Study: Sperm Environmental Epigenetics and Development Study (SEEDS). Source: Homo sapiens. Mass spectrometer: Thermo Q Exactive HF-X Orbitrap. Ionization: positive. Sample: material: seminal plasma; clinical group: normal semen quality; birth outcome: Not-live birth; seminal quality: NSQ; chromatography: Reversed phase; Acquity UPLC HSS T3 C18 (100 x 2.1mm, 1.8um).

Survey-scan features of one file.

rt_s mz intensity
971 137.1326 4.6e6
971 415.2366 4.4e6
971 435.2044 4.3e6
971 434.2060 3.4e6
971 787.6694 3.2e6
971 83.0855 1.8e6
971 430.2120 1.7e6
971 94.0414 1.6e6
971 156.0996 1.2e6
971 184.0734 9.7e5
975 101.0962 2.2e7
975 524.3714 2.2e7
975 83.0604 1.5e7
976 341.3048 6.3e6
981 157.0836 1.0e7
981 108.0808 9.5e6
981 74.0964 8.3e6
983 129.0303 2.5e7
983 508.3401 1.3e7
983 339.2892 5.2e6
983 357.2997 5.0e6
983 265.2524 4.4e6
983 325.2711 1.6e6
986 121.9873 1.1e7
989 129.0303 2.7e7
989 151.0053 1.8e7
989 154.9558 3.0e6
989 167.9881 2.6e6
989 337.2710 1.4e6
991 617.5119 2.7e6
991 122.9851 2.3e6
991 153.0887 1.7e6
992 87.0816 1.6e6
994 228.1959 4.2e6
994 339.2870 1.8e6
1000 95.3227 1.3e7
1000 463.2350 3.3e6
1001 376.3420 2.4e7
1001 299.2942 1.4e7
1001 387.2750 1.3e7
1001 461.2406 9.9e6
1001 95.0855 9.1e6
1001 249.2575 6.1e6
1001 459.2402 5.8e6
1001 462.2375 5.5e6
1001 109.1012 5.4e6
1001 365.3237 4.4e6
1001 435.3059 4.0e6
1001 85.3246 2.9e6
1001 123.1169 2.6e6
1001 156.0996 2.2e6
1001 81.0699 2.0e6
1001 137.1326 1.4e6
1004 122.9851 3.3e6
1006 104.1070 2.6e7
1008 199.0111 2.4e7
1008 83.0604 2.0e7
1008 121.9873 1.6e7
1009 122.9749 2.3e7
1009 157.0836 1.5e7
1012 181.0495 2.8e7
1012 163.0390 2.7e7
1014 393.2974 2.4e7
1014 121.9873 1.8e7
1014 153.0057 1.3e7
1020 192.0085 2.2e7
1020 157.0836 1.8e7
1020 369.3514 3.0e6
1020 427.2819 1.2e6
1020 643.5277 1.1e6
1020 881.7581 9.8e5
1022 667.5278 2.4e6
1023 789.6853 1.3e6
1025 121.9873 2.3e7
1027 192.0085 2.6e7
1027 695.5742 5.8e6
1028 167.9879 5.5e6
1028 168.9859 3.9e6
1030 118.1251 8.0e5
1031 801.6851 1.9e6
1031 167.9784 1.0e6
1033 815.7007 2.1e6
1035 419.3154 1.1e7
1035 123.9930 1.0e7
1035 859.6069 2.0e6
1035 110.3224 8.7e5
1036 521.2407 8.6e5
1036 522.2381 7.7e5
1038 121.9873 2.6e7
1038 153.0057 1.8e7
1038 151.0053 1.7e7
1038 108.0808 1.7e7
1038 167.9879 6.1e6
1038 149.0234 6.0e6
1038 163.0390 4.2e6
1038 181.0495 3.9e6
1038 219.1744 1.1e6
1039 150.9700 8.4e5
1039 120.9768 7.8e5
1041 455.3131 6.5e6
1041 433.3311 8.0e5
1043 121.9873 2.7e7
1044 569.4544 2.1e6
1046 166.9793 8.7e5
1047 834.6802 5.2e6
1049 166.9807 1.5e6
1052 644.5955 1.1e7
1052 622.6136 1.7e6
1054 173.0288 1.8e7
1054 151.0053 1.6e7
1054 167.9878 6.3e6
1054 604.6031 2.9e6
1054 118.1250 8.6e5
1055 101.0962 2.5e7
1057 469.3290 1.7e7
1060 166.9813 1.7e6
1062 153.0057 2.1e7
1062 447.3448 3.0e6
1063 159.9823 1.7e7
1063 168.9859 4.5e6
1063 630.6188 1.5e6
1063 167.9788 1.2e6
1063 168.9760 8.2e5
1065 722.5547 1.8e7
1065 670.6114 3.8e6
1065 648.6294 9.1e5
1066 134.9587 1.9e7
1066 108.0808 1.8e7
1066 123.9930 1.2e7
1068 157.0836 2.1e7
1068 74.0964 1.7e7
1068 80.9479 3.1e6
1068 166.9809 2.0e6
1068 166.9882 1.9e6
1070 167.9879 6.8e6
1070 167.9785 1.2e6
1071 380.7497 7.4e6
1071 184.0734 7.2e6
1071 380.2506 7.0e6
1071 379.2503 4.2e6
1073 166.9811 1.8e6
1074 118.1251 8.8e5
1076 201.0065 1.8e7
1076 159.9823 1.6e7
1076 436.8126 1.4e6
1076 619.5274 9.8e5
1077 837.6827 5.5e6
1077 436.3135 8.9e5
1079 199.0071 8.4e5
1081 815.7007 1.0e7
1082 153.0057 2.3e7
1082 157.0836 2.1e7
1082 732.5543 3.4e6
1082 181.0495 8.2e5
1084 101.0962 2.3e7
1084 705.5911 3.9e6
1085 806.5702 4.2e6
1087 717.5909 1.2e6
1092 560.5017 2.2e7
1092 758.5701 6.6e6
1095 167.9879 7.5e6
1097 645.5432 3.0e6
1098 153.0057 2.4e7
1098 168.9859 4.5e6
1103 784.5860 3.2e6
1103 806.5681 1.5e6
1103 168.9760 8.8e5
1105 129.0303 2.5e7
1105 731.6068 9.8e6
1105 753.5888 2.9e6
1106 792.5909 1.2e7
1106 724.5281 1.1e7
1106 184.0734 1.7e6
1108 879.7422 1.5e7
1108 734.5700 1.1e7
1108 645.5585 9.0e6
1108 695.5741 4.1e6
1108 553.4595 2.6e6
1108 91.0543 2.2e6
1108 907.7740 2.2e6
1108 658.6114 1.7e6
1108 381.2973 1.1e6
1109 750.5437 1.6e7
1109 107.0492 9.6e5
1109 874.7871 9.4e5
1109 353.2660 9.4e5
1113 757.6224 1.9e6
1113 120.9768 1.2e6
1114 134.9587 2.4e7
1116 760.5857 2.1e7
1116 782.5677 1.1e7
1116 409.2547 2.1e6
1117 585.4495 3.7e6
1119 123.9930 1.3e7
1119 168.9770 8.2e5
1122 134.9587 2.5e7
1122 159.9823 2.1e7
1122 726.5441 2.3e6
1124 786.6017 3.6e6
1125 569.4544 3.7e6
